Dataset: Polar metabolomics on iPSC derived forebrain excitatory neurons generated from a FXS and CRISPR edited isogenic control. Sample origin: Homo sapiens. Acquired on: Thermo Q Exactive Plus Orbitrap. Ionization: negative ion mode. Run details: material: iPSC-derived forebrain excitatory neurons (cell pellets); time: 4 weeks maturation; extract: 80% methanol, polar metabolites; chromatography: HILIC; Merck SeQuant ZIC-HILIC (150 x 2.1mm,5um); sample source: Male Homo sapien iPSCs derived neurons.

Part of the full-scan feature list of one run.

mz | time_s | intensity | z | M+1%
153.030 | 417 | 4.3e4 | - | -
256.084 | 417 | 4.0e4 | - | -
78.966 | 417 | 3.8e4 | - | -
186.067 | 417 | 3.8e4 | - | -
224.057 | 417 | 3.5e4 | - | -
122.966 | 417 | 3.4e4 | - | -
253.121 | 417 | 3.4e4 | - | -
354.032 | 418 | 1.0e5 | 1 | 11
114.094 | 418 | 9.5e4 | - | -
116.062 | 418 | 6.4e4 | - | -
167.107 | 418 | 6.1e4 | - | -
157.086 | 418 | 5.1e4 | - | -
151.039 | 418 | 4.3e4 | - | -
341.109 | 418 | 3.9e4 | - | -
265.044 | 419 | 2.1e5 | 1 | 9
391.155 | 420 | 1.1e5 | 1 | 27
405.105 | 420 | 8.3e4 | 1 | 27
317.112 | 420 | 6.8e4 | 1 | 14
300.026 | 420 | 6.0e4 | - | -
123.030 | 420 | 5.5e4 | - | -
170.081 | 420 | 5.4e4 | - | -
339.094 | 420 | 5.1e4 | - | -
95.060 | 420 | 5.0e4 | - | -
107.049 | 420 | 3.6e4 | - | -
357.092 | 420 | 3.5e4 | - | -
127.075 | 420 | 3.4e4 | - | -
242.041 | 420 | 1.4e5 | - | -
117.020 | 421 | 1.6e5 | - | -
76.003 | 421 | 1.0e5 | - | -
143.035 | 421 | 8.1e4 | - | -
158.054 | 421 | 5.1e4 | - | -
126.055 | 421 | 5.0e4 | - | -
215.068 | 421 | 4.9e4 | - | -
160.070 | 421 | 4.7e4 | - | -
164.065 | 421 | 4.6e4 | - | -
97.003 | 421 | 4.5e4 | - | -
189.089 | 421 | 4.5e4 | - | -
136.014 | 421 | 4.4e4 | - | -
122.054 | 421 | 4.4e4 | - | -
231.088 | 421 | 4.1e4 | - | -
187.081 | 421 | 4.0e4 | - | -
146.046 | 421 | 3.5e4 | - | -
158.126 | 421 | 3.5e4 | - | -
427.087 | 421 | 3.2e4 | - | -
112.039 | 423 | 2.5e5 | - | -
258.099 | 423 | 7.0e4 | - | -
96.959 | 423 | 5.9e4 | - | -
419.155 | 423 | 5.4e4 | 1 | 22
255.975 | 423 | 5.1e4 | - | -
114.094 | 423 | 4.7e4 | - | -
124.039 | 423 | 4.3e4 | - | -
186.041 | 423 | 4.1e4 | - | -
285.111 | 423 | 3.6e4 | - | -
236.024 | 423 | 3.3e4 | - | -
198.088 | 424 | 8.8e4 | - | -
114.051 | 424 | 8.3e4 | - | -
301.077 | 425 | 1.1e5 | 1 | 17
308.013 | 425 | 5.7e4 | - | -
171.995 | 425 | 5.2e4 | - | -
72.008 | 425 | 3.4e4 | - | -
228.205 | 427 | 3.3e4 | - | -
238.080 | 428 | 9.7e4 | - | -
151.039 | 428 | 3.8e4 | - | -
163.112 | 430 | 7.0e4 | - | -
115.014 | 430 | 5.4e4 | - | -
154.098 | 430 | 3.6e4 | - | -
168.077 | 430 | 3.5e4 | - | -
106.036 | 430 | 3.4e4 | - | -
104.024 | 431 | 7.5e4 | - | -
168.049 | 431 | 4.5e4 | - | -
90.932 | 431 | 4.4e4 | - | -
141.020 | 431 | 4.2e4 | - | -
189.089 | 431 | 3.5e4 | - | -
188.082 | 431 | 3.5e4 | - | -
240.871 | 431 | 3.4e4 | - | -
164.057 | 431 | 3.2e4 | - | -
182.056 | 431 | 3.2e4 | - | -
215.056 | 433 | 5.7e4 | - | -
120.065 | 433 | 4.3e4 | - | -
144.066 | 433 | 4.2e4 | - | -
112.050 | 433 | 4.1e4 | - | -
121.059 | 433 | 4.0e4 | - | -
77.968 | 433 | 3.7e4 | - | -
188.939 | 433 | 3.4e4 | - | -
112.003 | 433 | 3.3e4 | - | -
137.054 | 433 | 3.3e4 | - | -
162.959 | 434 | 1.5e5 | - | -
100.984 | 434 | 8.2e4 | - | -
312.011 | 434 | 3.6e4 | - | -
140.977 | 434 | 3.6e4 | - | -
90.970 | 436 | 1.9e5 | - | -
228.932 | 436 | 8.8e4 | - | -
156.942 | 436 | 7.2e4 | - | -
180.957 | 436 | 4.1e4 | - | -
80.010 | 436 | 3.6e4 | - | -
262.908 | 436 | 3.2e4 | - | -
122.966 | 437 | 5.9e4 | - | -
137.986 | 437 | 5.0e4 | - | -
144.019 | 438 | 5.0e4 | - | -
130.050 | 438 | 4.9e4 | - | -
71.012 | 438 | 4.8e4 | - | -
222.915 | 438 | 4.6e4 | - | -
185.154 | 438 | 3.7e4 | - | -
222.098 | 438 | 3.4e4 | - | -
188.082 | 438 | 3.2e4 | - | -
94.003 | 440 | 1.3e5 | - | -
165.077 | 440 | 9.8e4 | - | -
74.992 | 440 | 8.2e4 | - | -
118.003 | 440 | 7.0e4 | - | -
158.054 | 440 | 6.1e4 | - | -
220.007 | 440 | 5.4e4 | - | -
123.030 | 440 | 4.5e4 | - | -
189.041 | 440 | 4.4e4 | - | -
153.030 | 440 | 4.2e4 | - | -
195.067 | 440 | 4.2e4 | - | -
221.104 | 440 | 4.0e4 | - | -
197.057 | 440 | 3.9e4 | - | -
180.041 | 440 | 3.9e4 | - | -
72.992 | 440 | 3.9e4 | - | -
141.030 | 440 | 3.8e4 | - | -
158.126 | 440 | 3.5e4 | - | -
96.044 | 440 | 3.5e4 | - | -
103.039 | 440 | 3.5e4 | - | -
182.056 | 440 | 3.4e4 | - | -
135.038 | 440 | 3.4e4 | - | -
287.052 | 440 | 1.1e5 | 1 | 6
154.086 | 441 | 5.5e4 | - | -
160.070 | 441 | 5.2e4 | - | -
117.045 | 441 | 5.0e4 | - | -
137.054 | 441 | 3.7e4 | - | -
217.084 | 441 | 3.6e4 | - | -
119.035 | 441 | 3.6e4 | - | -
148.070 | 441 | 3.5e4 | - | -
122.054 | 441 | 3.4e4 | - | -
220.101 | 441 | 3.4e4 | - | -
249.016 | 443 | 5.5e4 | - | -
131.043 | 443 | 4.3e4 | - | -
186.020 | 443 | 4.3e4 | - | -
119.043 | 443 | 3.9e4 | - | -
181.051 | 443 | 3.6e4 | - | -
137.071 | 443 | 3.6e4 | - | -
121.059 | 443 | 3.6e4 | - | -
144.066 | 443 | 3.2e4 | - | -
186.067 | 443 | 3.2e4 | - | -
95.060 | 444 | 3.7e4 | - | -
187.081 | 444 | 3.3e4 | - | -
255.822 | 445 | 3.5e4 | - | -
351.067 | 445 | 3.4e4 | - | -
141.020 | 446 | 3.3e4 | - | -
257.819 | 446 | 3.2e4 | - | -
221.997 | 446 | 1.8e5 | 1 | 2
260.980 | 447 | 5.0e4 | - | -
292.910 | 447 | 4.1e4 | - | -
99.008 | 447 | 4.0e4 | - | -
195.810 | 449 | 2.4e5 | - | -
199.804 | 449 | 1.4e5 | - | -
168.835 | 449 | 1.4e5 | - | -
226.996 | 449 | 1.4e5 | - | -
245.114 | 449 | 7.0e4 | - | -
167.836 | 449 | 6.4e4 | - | -
228.993 | 449 | 6.1e4 | - | -
119.946 | 449 | 5.3e4 | - | -
174.828 | 449 | 5.1e4 | - | -
219.088 | 449 | 4.3e4 | - | -
134.054 | 449 | 4.0e4 | - | -
258.982 | 449 | 3.8e4 | - | -
92.032 | 449 | 3.8e4 | - | -
173.008 | 449 | 3.7e4 | - | -
233.067 | 449 | 3.4e4 | - | -
170.832 | 450 | 2.7e5 | - | -
172.829 | 450 | 1.3e5 | - | -
171.831 | 450 | 4.9e4 | - | -
258.837 | 450 | 4.1e4 | - | -
201.801 | 450 | 3.5e4 | - | -
169.833 | 452 | 9.9e4 | - | -
254.882 | 452 | 6.9e4 | - | -
212.883 | 452 | 6.7e4 | - | -
167.020 | 452 | 5.3e4 | - | -
100.003 | 452 | 4.2e4 | - | -
155.045 | 452 | 3.4e4 | - | -
229.072 | 452 | 4.8e4 | - | -
329.153 | 453 | 7.3e4 | 1 | 8
172.070 | 453 | 6.3e4 | - | -
252.884 | 453 | 6.0e4 | - | -
135.894 | 453 | 6.0e4 | - | -
283.030 | 453 | 4.6e4 | - | -
209.934 | 454 | 2.2e5 | - | -
276.932 | 454 | 2.0e5 | - | -
330.166 | 454 | 9.4e4 | 1 | 15
294.179 | 454 | 7.9e4 | - | -
417.180 | 454 | 7.2e4 | 1 | 24
182.824 | 454 | 6.9e4 | - | -
262.996 | 454 | 5.9e4 | - | -
236.105 | 454 | 4.3e4 | - | -
330.919 | 455 | 2.8e5 | 1 | 22
329.923 | 455 | 7.2e4 | - | -
329.172 | 455 | 5.4e4 | - | -
275.936 | 455 | 5.3e4 | - | -
260.998 | 455 | 5.0e4 | - | -
259.921 | 455 | 3.7e4 | - | -
